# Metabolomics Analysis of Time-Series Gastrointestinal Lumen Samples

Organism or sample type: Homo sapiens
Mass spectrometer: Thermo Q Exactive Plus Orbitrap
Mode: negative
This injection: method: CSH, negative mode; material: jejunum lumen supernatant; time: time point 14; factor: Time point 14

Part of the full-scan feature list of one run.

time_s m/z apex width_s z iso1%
174 253.2163 1.1e5 2 - -
174 308.2664 1.0e5 2 - -
174 199.1692 1.0e5 2 - -
174 137.0258 2.6e5 3 - -
174 142.9772 1.9e5 9 - -
174 116.9268 1.4e5 3 - -
174 474.8520 1.1e5 4 - -
175 355.3206 1.3e5 3 - -
175 287.9104 1.2e5 4 - -
175 505.3346 1.3e5 2 - -
176 292.8903 2.4e5 9 - -
176 233.9229 2.3e5 9 - -
176 214.0645 1.6e5 2 - -
176 353.0868 1.1e5 4 - -
176 226.0896 1.1e5 3 - -
177 176.9478 3.5e5 11 - -
177 605.4041 2.2e5 2 - -
177 137.0258 3.0e5 4 - -
177 262.0200 1.6e5 8 - -
177 121.0278 1.1e5 2 - -
177 455.2119 1.1e5 6 - -
177 496.8883 1.1e5 14 - -
177 114.9346 1.1e5 10 - -
178 213.1352 1.3e5 10 - -
178 173.9560 3.9e5 13 - -
178 209.9332 1.4e5 6 - -
178 175.9515 1.1e5 4 - -
178 215.0085 1.1e5 9 - -
179 292.9448 1.4e5 9 - -
179 199.1692 1.1e5 4 - -
179 210.9303 5.8e5 9 - -
179 116.9708 1.6e5 8 - -
179 479.3182 1.4e5 1 - -
179 381.3359 1.0e5 5 - -
179 370.8672 1.0e5 4 - -
180 286.9108 5.9e5 8 - -
180 234.9196 3.2e5 9 - -
180 288.9076 3.0e5 9 - -
180 220.0188 1.6e5 3 - -
180 409.2431 1.3e5 3 - -
180 174.9522 8.7e5 11 - -
180 215.0032 3.2e5 9 - -
180 363.2501 2.9e5 13 - -
180 335.0761 2.9e5 8 - -
180 445.2199 2.3e5 8 - -
180 310.9008 2.3e5 10 - -
180 213.1325 1.4e5 4 - -
180 297.9963 1.0e5 5 - -
181 353.2219 1.5e5 2 - -
181 232.9782 3.3e5 9 - -
181 156.9419 2.5e5 10 - -
181 469.2276 2.0e5 3 - -
181 297.1518 1.1e5 5 - -
181 242.1749 7.6e5 2 - -
181 391.2490 4.6e5 3 1 25
181 137.0259 3.6e5 3 - -
181 166.0314 1.9e5 19 - -
181 213.0174 1.1e5 3 - -
181 483.3264 1.1e5 2 - -
182 157.1218 5.9e5 3 - -
182 393.2458 5.2e5 2 - -
182 332.2692 2.3e5 9 - -
182 316.1030 1.8e5 5 - -
182 156.9958 1.4e5 7 - -
182 639.5552 4.7e5 2 - -
182 450.3126 1.6e5 3 - -
183 358.1498 5.9e5 3 - -
183 491.3576 5.9e5 3 1 23
183 355.3206 4.7e5 3 - -
183 396.9290 2.4e5 15 - -
183 211.2255 2.2e5 3 - -
183 299.0049 2.2e5 11 - -
183 223.0189 1.9e5 9 - -
183 461.2481 1.5e5 2 - -
183 386.2894 8.0e5 2 1 15
183 506.3753 7.2e5 3 - -
183 293.1746 6.2e5 4 1 18
183 393.2941 3.2e5 2 - -
183 276.9418 2.5e5 3 - -
183 694.5651 2.1e5 2 - -
183 265.1466 1.2e5 5 - -
183 230.0478 1.1e5 5 - -
183 695.5621 7.9e5 2 1 42
183 625.5388 6.8e5 2 1 34
183 449.3103 5.7e5 3 - -
183 419.3178 4.9e5 4 - -
183 393.2832 3.6e5 5 - -
183 298.1288 3.0e5 3 - -
183 369.2993 2.9e5 2 - -
183 599.5237 2.7e5 2 - -
183 218.0052 2.0e5 3 - -
183 418.9114 1.7e5 4 - -
183 440.9471 1.1e5 5 - -
183 381.0081 1.0e5 5 - -
184 135.0342 2.4e5 13 - -
184 304.2101 1.9e5 3 - -
184 358.9448 1.2e5 12 - -
184 434.9303 1.0e5 5 - -
184 212.1271 1.1e6 5 - -
184 429.3204 1.0e6 2 1 34
184 212.0549 3.9e5 14 - -
185 212.1333 9.6e5 6 - -
185 405.2765 5.3e5 2 - -
185 874.6023 2.9e5 2 - -
185 171.1012 2.7e5 8 - -
186 443.2999 3.7e5 2 - -
186 394.2613 1.9e5 7 - -
186 334.1053 1.1e5 3 - -
186 227.2005 1.2e5 6 - -
186 209.9332 1.2e5 5 - -
187 208.9334 1.0e6 5 - -
187 923.5033 3.7e5 3 1 63
187 173.9559 3.5e5 7 - -
187 469.2639 3.3e5 7 - -
187 292.8905 2.7e5 6 - -
187 335.0762 2.4e5 5 - -
187 155.9453 2.2e5 7 - -
187 148.1115 1.4e5 5 - -
187 461.2476 8.7e5 3 2 53
187 126.9996 5.7e5 20 - -
187 945.4844 1.4e5 2 - -
187 287.9104 1.0e5 4 - -
187 446.2223 9.8e4 3 - -
187 210.9302 5.8e5 5 - -
187 286.9107 5.6e5 5 - -
187 232.9781 3.5e5 6 - -
187 234.9196 2.8e5 6 - -
187 758.5016 1.6e5 3 1 62
187 292.9448 1.4e5 5 - -
187 280.2351 1.3e5 11 - -
187 297.9966 1.1e5 5 - -
188 215.0033 3.5e5 6 - -
188 288.9076 2.9e5 5 - -
188 212.9261 2.7e5 7 - -
188 409.2433 2.1e5 5 - -
188 447.2168 1.4e5 4 - -
188 364.8879 1.1e5 4 - -
188 445.2198 3.0e5 5 - -
188 233.9228 2.1e5 5 - -
188 262.0199 1.8e5 6 - -
188 399.3463 1.6e5 3 - -
188 116.9708 1.6e5 5 - -
188 370.8671 1.1e5 5 - -
189 381.2271 8.5e5 3 1 33
189 174.9522 8.1e5 7 - -
189 213.1321 1.2e5 6 - -
189 226.0895 1.1e5 5 - -
189 305.0221 9.9e4 5 - -
189 333.2790 9.7e4 3 - -
189 429.3205 9.7e5 3 1 29
189 405.2764 2.9e5 2 - -
189 142.9773 1.2e5 2 - -
189 708.5188 1.0e5 2 - -
190 427.2326 5.4e5 2 - -
190 213.0201 1.6e5 9 - -
190 118.0282 1.3e5 2 - -
190 470.2667 1.1e5 5 - -
190 393.2580 1.1e5 7 - -
190 212.0583 7.3e5 21 - -
190 491.3575 5.7e5 2 - -
190 449.3107 4.9e5 2 - -
190 487.3064 4.5e5 2 - -
190 212.0516 2.2e5 7 - -
190 202.9859 2.0e5 13 - -
190 417.3209 1.9e5 4 - -
190 401.2894 1.6e5 2 - -
190 197.0472 1.6e5 2 - -
190 483.3262 1.5e5 3 - -
190 482.3307 1.4e5 2 - -
190 379.2304 1.1e5 2 - -
190 501.3226 1.0e6 2 - -
190 293.1749 8.2e5 5 - -
190 114.3310 2.1e5 2 - -
190 507.3743 1.6e5 1 - -
190 157.0853 1.2e5 2 - -
191 139.0054 6.4e5 5 - -
191 114.3287 4.2e5 2 - -
191 184.0420 3.7e5 27 - -
192 341.2217 8.9e5 4 - -
192 895.7693 7.4e5 2 - -
192 459.2240 7.3e5 4 - -
192 665.5017 2.8e5 3 - -
192 349.2710 4.7e5 1 - -
192 321.2370 4.5e5 2 - -
192 343.2838 2.9e5 2 - -
192 347.2757 2.9e5 3 - -
193 212.1331 9.9e5 5 - -
193 672.5223 6.1e5 3 - -
193 687.5767 5.1e5 3 - -
193 730.6268 3.9e5 4 - -
194 140.9996 7.9e5 23 - -
195 212.0202 9.2e5 2 - -
195 140.9999 6.2e5 3 - -
195 208.9334 1.0e6 30 - -
195 286.9107 4.4e5 3 - -
195 445.2199 2.8e5 2 - -
195 137.0259 2.6e5 9 - -
195 465.2968 1.9e5 2 - -
196 760.5174 4.8e5 2 1 36
196 234.9196 2.9e5 3 - -
